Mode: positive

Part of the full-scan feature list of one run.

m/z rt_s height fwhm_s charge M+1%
274.673 435 1.3e4 3 - -
733.401 435 7.0e3 3 1 44
343.195 435 6.2e3 3 - -
287.236 435 1.5e4 3 1 22
273.663 435 7.1e3 3 - -
374.302 435 5.5e3 7 - -
482.420 436 2.0e4 3 1 25
341.305 436 1.5e4 10 1 21
282.635 436 1.1e4 5 - -
621.445 436 8.7e3 2 - -
229.142 436 4.8e3 4 - -
104.107 436 2.9e4 4 1 5
485.113 436 2.0e4 3 1 33
427.303 436 5.1e3 3 - -
548.295 436 2.3e4 11 1 23
496.339 436 1.9e4 4 1 20
282.277 436 4.4e3 4 - -
317.179 437 1.0e4 2 1 19
335.150 437 5.4e3 2 - -
538.385 438 1.4e4 4 1 23
560.371 438 4.5e3 4 - -
265.650 438 1.1e4 4 - -
751.410 438 9.8e3 3 - -
428.334 438 5.9e3 16 1 25
487.249 439 7.3e3 3 - -
577.522 439 4.4e3 3 - -
492.572 439 2.0e4 3 - -
577.412 439 1.5e4 30 - -
530.297 439 7.2e3 3 1 24
516.348 439 6.5e3 3 1 22
320.332 439 4.9e3 3 1 26
406.263 439 4.5e3 2 - -
340.393 439 4.8e3 3 - -
534.359 439 2.7e4 4 1 25
442.787 439 5.9e3 3 1 23
319.195 440 1.1e4 3 1 21
189.131 440 1.1e4 3 2 31
423.260 440 8.3e3 3 1 39
206.108 440 7.6e3 2 2 27
556.338 440 4.4e3 4 - -
374.258 440 1.9e4 2 2 51
456.225 440 8.7e3 3 1 20
393.231 440 6.9e3 3 1 26
411.203 440 4.6e3 3 - -
539.162 440 4.4e3 3 1 47
536.408 440 2.4e4 3 - -
335.151 440 8.6e3 3 1 20
427.286 441 2.7e4 3 - -
406.305 441 6.0e3 1 - -
133.063 441 4.5e3 64 - -
222.129 441 4.4e3 3 - -
443.252 441 5.2e3 23 - -
398.300 441 4.1e3 3 - -
344.261 442 2.7e4 4 1 21
229.139 442 5.7e3 8 - -
326.305 442 1.7e4 3 1 19
348.285 442 4.8e3 4 - -
709.492 442 4.2e3 29 - -
383.205 442 4.2e3 9 - -
348.290 443 5.1e3 3 - -
134.117 443 4.9e3 28 - -
311.256 443 4.3e3 6 - -
428.336 443 5.6e3 6 - -
217.104 443 7.9e3 21 - -
143.959 443 6.8e3 21 - -
472.361 443 5.1e3 8 1 30
552.329 444 6.5e3 13 1 35
149.082 444 5.2e3 27 - -
184.986 444 9.6e3 13 - -
229.142 444 6.0e3 4 - -
166.105 444 4.2e3 17 - -
361.235 444 1.7e4 19 1 20
496.339 444 2.7e4 3 1 20
751.393 444 7.6e3 3 1 43
185.115 444 6.9e3 30 - -
518.320 445 5.9e3 3 1 25
494.355 446 9.7e3 3 1 21
308.188 446 8.6e3 2 1 20
369.186 446 8.9e3 2 - -
381.300 446 6.4e3 3 - -
326.162 446 6.1e3 2 - -
333.241 446 4.4e3 3 1 34
534.388 446 4.4e3 4 - -
560.370 447 2.5e4 3 1 26
435.181 447 9.7e3 5 - -
735.393 447 1.4e4 3 1 45
536.410 447 9.0e3 4 - -
558.388 447 8.9e3 3 1 55
835.664 447 4.7e3 3 1 48
293.227 448 3.3e4 3 1 22
518.359 448 1.9e4 4 1 25
723.431 448 1.8e4 3 1 45
383.165 448 1.8e4 3 1 26
717.414 448 1.6e4 3 1 45
810.592 448 1.4e4 3 1 42
808.580 448 1.4e4 3 1 45
389.180 448 1.2e4 3 1 22
259.170 448 1.2e4 3 1 18
269.227 448 1.1e4 3 - -
215.179 448 1.0e4 3 - -
128.062 448 9.2e3 3 - -
247.170 448 8.8e3 3 - -
115.054 448 8.7e3 3 - -
245.154 448 8.5e3 3 - -
283.206 448 6.7e3 2 - -
175.148 448 6.3e3 3 - -
287.201 448 6.3e3 3 - -
233.152 448 6.1e3 3 - -
382.164 448 5.8e3 3 - -
131.086 448 5.5e3 3 - -
725.553 448 5.4e3 3 1 41
441.199 448 5.4e3 4 - -
161.132 448 5.2e3 3 - -
467.116 448 5.1e3 4 1 37
145.101 448 4.5e3 3 - -
173.133 448 4.3e3 3 - -
791.420 448 4.2e3 3 1 54
247.167 448 9.3e3 4 - -
437.194 448 8.0e3 4 1 26
207.138 448 4.8e3 3 - -
163.149 448 4.3e3 2 - -
424.168 448 4.1e3 3 - -
480.345 449 2.0e4 4 1 23
522.356 449 1.2e4 4 1 25
502.328 449 4.4e3 4 1 26
406.264 449 5.4e3 8 - -
343.195 449 5.4e3 4 - -
453.159 449 4.5e3 5 - -
679.414 449 7.1e3 3 1 41
562.424 449 6.5e3 4 1 34
586.382 449 4.4e3 5 1 28
217.107 450 7.0e3 3 - -
142.980 450 5.2e3 5 - -
370.276 450 1.5e4 10 1 24
217.104 450 7.3e3 5 - -
310.311 450 1.1e4 3 - -
280.100 450 9.2e3 2 - -
452.172 450 8.9e3 5 - -
241.883 450 8.5e3 2 - -
77.038 450 4.9e3 2 - -
229.139 451 5.9e3 4 - -
256.263 451 2.0e4 4 1 19
427.287 452 1.7e4 2 - -
210.129 452 9.7e3 3 2 28
363.288 452 6.1e3 3 1 22
354.289 452 5.2e3 17 - -
218.151 452 4.5e3 13 - -
289.254 452 1.3e4 2 - -
465.248 452 7.5e3 3 - -
261.130 452 7.3e3 25 - -
255.232 452 2.5e4 3 - -
334.205 452 2.0e4 3 1 19
318.228 452 1.7e4 3 1 28
293.179 452 1.4e4 3 1 17
299.195 452 1.2e4 2 1 17
378.297 452 9.4e3 9 1 21
149.132 452 5.8e3 3 - -
309.144 452 5.8e3 3 - -
359.241 452 5.2e3 17 - -
385.347 452 4.1e3 3 - -
368.198 453 1.4e4 2 2 41
406.267 453 6.1e3 3 1 17
735.672 454 1.3e4 2 - -
455.181 454 1.2e4 3 1 26
377.184 454 8.7e3 3 2 49
804.398 454 8.4e3 3 1 50
159.076 454 7.5e3 3 - -
229.139 454 4.9e3 2 - -
378.184 454 4.2e3 3 - -
484.435 454 1.5e4 3 1 28
721.185 454 1.5e4 2 - -
787.410 454 4.9e3 3 1 45
510.452 454 2.7e4 3 1 31
757.374 454 8.5e3 3 1 35
354.289 454 6.2e3 4 - -
743.416 455 1.3e4 3 1 30
411.181 455 9.9e3 5 1 22
739.394 455 5.9e3 3 - -
733.380 455 2.9e4 3 1 45
669.416 455 2.6e4 4 1 38
717.683 455 1.8e4 2 - -
245.227 455 1.5e4 3 - -
223.170 455 1.3e4 3 - -
115.053 455 1.3e4 3 - -
577.518 455 1.3e4 5 1 48
177.164 455 1.0e4 3 - -
421.269 455 8.7e3 7 - -
161.096 455 8.1e3 3 - -
813.683 455 7.2e3 33 1 46
167.106 455 6.9e3 3 - -
346.273 455 6.8e3 3 - -
588.440 455 6.3e3 3 1 35
629.548 455 6.1e3 10 1 35
358.164 455 5.9e3 3 - -
181.120 455 4.6e3 3 - -
157.101 455 4.6e3 3 - -
241.194 455 4.2e3 3 - -
118.065 455 3.4e4 13 - -
675.432 455 3.4e4 3 1 38
810.593 455 3.2e4 3 - -
207.138 455 3.1e4 3 1 12
359.166 455 2.7e4 4 1 19
687.389 455 2.4e4 3 1 42
417.198 455 2.2e4 3 1 21
627.533 455 2.1e4 5 1 40
605.548 455 2.0e4 4 1 38
217.158 455 1.7e4 2 - -
603.534 455 1.6e4 5 1 42
203.180 455 1.5e4 2 1 15
128.062 455 1.5e4 3 - -
365.180 455 1.3e4 3 - -
131.085 455 1.3e4 3 - -
135.116 455 1.2e4 3 - -
249.185 455 1.1e4 3 1 23
209.153 455 1.1e4 3 - -
171.116 455 1.0e4 3 - -
633.520 455 1.0e4 3 1 40
185.130 455 1.0e4 2 - -
755.371 455 1.0e4 3 1 41
835.664 455 9.5e3 4 1 53
91.054 455 8.7e3 3 - -
191.179 455 8.4e3 3 - -
121.100 455 8.2e3 3 - -
609.487 455 8.2e3 2 1 45
175.148 455 8.1e3 3 - -
163.148 455 7.6e3 5 - -
105.069 455 7.5e3 3 - -
147.116 455 7.4e3 3 - -
189.126 455 7.2e3 3 - -
193.121 455 7.1e3 3 - -
575.500 455 6.8e3 5 - -
307.666 455 6.8e3 2 - -
137.132 455 6.7e3 3 - -
145.101 455 6.6e3 3 - -
151.148 455 6.3e3 3 - -
465.238 455 6.2e3 4 - -
133.100 455 6.2e3 2 - -
117.070 455 6.1e3 3 - -
129.070 455 6.0e3 3 - -
119.085 455 5.9e3 3 - -
425.214 455 5.6e3 21 - -
601.517 455 5.4e3 5 1 38
173.133 455 5.1e3 3 - -
213.164 455 5.0e3 3 - -
243.210 455 4.9e3 3 - -
599.502 455 4.9e3 8 1 42
231.173 455 4.7e3 2 - -
471.332 455 4.6e3 6 - -
625.517 455 4.5e3 5 1 40
187.147 455 4.4e3 3 - -
807.567 455 4.3e3 3 - -
143.085 455 4.3e3 3 - -
786.598 456 1.4e4 37 1 34
788.616 456 1.3e4 37 1 41
485.184 456 1.1e4 4 1 31
614.453 456 9.2e3 3 1 35
725.553 456 9.0e3 3 1 46
592.469 456 8.5e3 15 1 36
149.095 456 6.7e3 2 - -
727.568 456 6.3e3 3 1 42
758.567 456 6.3e3 6 1 38
852.548 456 6.1e3 4 1 44
756.549 456 6.0e3 3 - -
768.574 456 5.2e3 2 1 46
790.555 456 5.0e3 4 1 30
337.104 456 5.0e3 25 - -
566.452 456 4.7e3 18 1 30
263.201 456 4.6e3 3 - -
506.491 456 4.1e3 18 - -
850.555 456 4.5e3 4 1 51
502.325 456 9.3e3 3 1 27
282.281 457 3.6e4 4 1 18
425.287 457 1.8e4 3 1 21
149.082 458 4.7e3 3 - -
352.179 458 5.5e3 3 - -
510.356 458 5.5e3 3 - -
229.142 459 6.4e3 8 - -
552.403 459 9.7e3 3 1 28
353.232 459 9.4e3 2 - -
385.180 459 9.2e3 2 1 23
331.593 459 8.0e3 1 - -
314.256 459 5.7e3 2 - -
295.241 459 5.5e3 2 - -
133.064 459 4.2e3 3 - -
471.329 459 4.1e3 3 - -
247.167 460 6.7e3 3 - -
506.361 460 9.4e3 3 1 28
437.194 460 1.5e4 8 - -
443.215 461 2.1e4 2 1 23
574.385 461 1.9e4 3 1 26
511.203 461 1.1e4 3 1 28
677.446 461 6.0e3 3 - -
391.200 461 5.3e3 3 - -
182.962 461 4.9e3 62 - -
546.487 461 2.1e4 4 1 33
161.132 461 1.2e4 3 - -
614.451 461 1.2e4 3 1 30
259.242 461 7.3e3 3 - -
689.402 461 6.2e3 3 1 35
119.086 461 5.8e3 3 - -
588.435 461 5.8e3 4 1 38
757.393 461 5.3e3 3 1 53
303.216 461 5.0e3 3 - -
575.501 461 4.9e3 6 - -
909.540 461 4.9e3 19 - -
370.276 461 4.9e3 2 - -
780.550 461 2.9e4 3 - -
802.534 461 2.8e4 3 1 39
835.663 461 1.6e4 3 1 51
725.555 461 1.6e4 3 1 41
175.148 461 1.5e4 3 1 11
776.519 461 1.3e4 3 1 39
639.387 461 1.2e4 3 1 42
344.242 461 1.2e4 3 1 32
189.164 461 1.1e4 3 - -
756.546 461 1.0e4 3 1 36
341.304 461 1.0e4 18 1 25
832.578 461 9.7e3 4 - -
465.235 461 9.6e3 3 - -
852.552 461 9.5e3 3 1 42
583.323 461 9.5e3 10 1 29
193.158 461 9.5e3 3 - -
163.148 461 9.2e3 3 - -
179.142 461 9.0e3 3 - -
147.116 461 8.8e3 3 - -
149.133 461 8.8e3 2 - -
207.173 461 8.4e3 3 1 17
850.549 461 8.3e3 3 1 42
768.579 461 8.2e3 3 1 40
133.100 461 8.0e3 3 - -
263.530 461 7.7e3 1 - -
165.125 461 6.0e3 3 - -
565.314 461 5.9e3 11 1 31
105.069 461 5.7e3 3 - -
498.452 461 5.3e3 2 - -
91.054 461 5.2e3 3 - -
758.558 461 5.1e3 3 - -
109.101 461 4.7e3 2 - -
543.476 461 4.7e3 2 - -
417.199 461 4.3e3 3 - -
441.304 461 4.3e3 3 1 28
393.199 462 2.9e4 3 1 16
335.165 462 2.4e4 4 1 21
536.372 462 1.5e4 3 - -
707.378 462 1.5e4 3 - -
403.282 462 1.5e4 3 - -
461.187 462 1.4e4 3 1 20
621.439 462 1.4e4 67 1 23
360.221 462 9.7e3 3 - -
727.569 462 8.9e3 3 1 43
558.351 462 8.9e3 3 - -
395.351 462 8.7e3 3 1 29
341.162 462 7.3e3 4 - -
807.568 462 7.2e3 3 - -
709.376 462 6.9e3 2 1 32
775.361 462 5.1e3 3 1 43
941.605 462 4.9e3 3 1 70
709.491 462 4.9e3 38 1 34
833.649 462 4.3e3 3 - -
158.153 462 4.2e3 9 - -
236.073 462 4.1e3 5 - -
798.546 462 6.2e3 3 - -
362.241 462 5.3e3 14 - -
709.498 462 5.0e3 4 - -
600.396 462 1.3e4 3 1 34
218.151 462 5.0e3 12 - -
265.250 462 2.5e4 3 1 17
623.316 462 1.8e4 16 - -
379.282 462 7.0e3 3 - -
400.304 462 4.4e3 44 - -
247.241 463 7.8e3 3 - -
471.335 463 4.8e3 5 - -
357.300 463 2.9e4 3 1 20
645.298 463 4.8e3 17 - -
624.318 463 4.6e3 9 - -
537.340 464 3.0e4 22 - -
407.315 464 2.1e4 2 1 23
649.469 464 5.0e3 3 - -
353.265 464 2.3e4 3 - -
350.256 464 6.7e3 2 - -
239.237 464 6.0e3 3 1 19
415.236 464 1.6e4 3 1 23
399.255 464 5.6e3 4 - -
205.632 464 5.3e3 3 - -
185.115 465 1.1e4 26 - -
229.139 465 6.6e3 5 - -
236.070 466 4.6e3 3 - -
280.098 466 4.4e3 2 - -
554.318 467 1.1e4 2 - -
280.095 467 4.4e3 30 - -
381.206 467 4.1e3 2 - -
492.344 467 9.5e3 3 - -
369.337 467 7.2e3 3 1 28
210.127 468 9.3e3 3 - -
229.139 468 8.0e3 3 - -
104.106 468 2.0e4 6 1 6
534.392 468 4.4e3 15 - -
356.315 468 6.2e3 3 - -
538.484 468 4.7e3 5 - -
512.503 469 2.7e4 4 1 34
